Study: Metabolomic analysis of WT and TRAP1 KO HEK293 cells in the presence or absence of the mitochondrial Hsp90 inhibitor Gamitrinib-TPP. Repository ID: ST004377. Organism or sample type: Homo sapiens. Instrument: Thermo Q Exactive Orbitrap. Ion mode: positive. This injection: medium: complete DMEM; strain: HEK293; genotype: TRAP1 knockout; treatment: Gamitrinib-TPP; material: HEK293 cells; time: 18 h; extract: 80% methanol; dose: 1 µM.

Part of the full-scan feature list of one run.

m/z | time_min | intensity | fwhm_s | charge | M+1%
518.317 | 2.39 | 2.3e4 | 20 | 2 | 67
304.284 | 2.39 | 2.3e4 | 14 | - | -
179.064 | 2.39 | 1.9e4 | 22 | - | -
216.196 | 2.39 | 1.7e4 | 12 | - | -
153.077 | 2.39 | 1.5e4 | 212 | - | -
152.107 | 2.41 | 1.6e5 | 11 | 1 | 10
196.133 | 2.41 | 3.9e4 | 12 | - | -
540.330 | 2.41 | 3.0e4 | 21 | 2 | 77
560.328 | 2.41 | 2.9e4 | 14 | - | -
246.152 | 2.41 | 2.9e4 | 11 | - | -
650.897 | 2.41 | 2.6e4 | 17 | - | -
496.304 | 2.41 | 2.1e4 | 17 | - | -
134.096 | 2.41 | 2.0e4 | 13 | - | -
476.306 | 2.44 | 1.1e5 | 13 | 1 | 23
522.356 | 2.44 | 1.5e4 | 19 | - | -
516.302 | 2.46 | 2.5e4 | 15 | - | -
432.280 | 2.48 | 1.5e5 | 12 | 1 | 22
922.476 | 2.48 | 1.4e5 | 18 | 1 | 66
170.129 | 2.48 | 4.1e4 | 53 | - | -
308.207 | 2.48 | 3.1e4 | 11 | - | -
313.162 | 2.48 | 1.7e4 | 11 | - | -
472.275 | 2.50 | 1.9e4 | 13 | - | -
496.340 | 2.50 | 1.9e4 | 20 | - | -
383.247 | 2.50 | 1.7e4 | 11 | - | -
388.254 | 2.52 | 1.8e5 | 12 | 1 | 18
230.248 | 2.52 | 8.3e4 | 17 | 1 | 16
412.254 | 2.52 | 4.6e4 | 12 | - | -
344.228 | 2.57 | 1.9e5 | 12 | 1 | 16
338.217 | 2.57 | 4.0e4 | 15 | - | -
98.071 | 2.57 | 2.6e4 | 250 | - | -
368.228 | 2.59 | 1.1e5 | 12 | 1 | 17
906.445 | 2.59 | 2.1e4 | 20 | 1 | 60
327.201 | 2.59 | 2.0e4 | 12 | - | -
186.912 | 2.59 | 1.6e4 | 48 | - | -
283.175 | 2.64 | 4.9e4 | 13 | - | -
93.045 | 2.64 | 1.9e4 | 292 | - | -
265.129 | 2.64 | 1.6e4 | 16 | - | -
300.202 | 2.66 | 1.5e5 | 12 | 1 | 15
324.202 | 2.68 | 1.5e5 | 12 | 1 | 13
186.113 | 2.68 | 3.9e4 | 15 | - | -
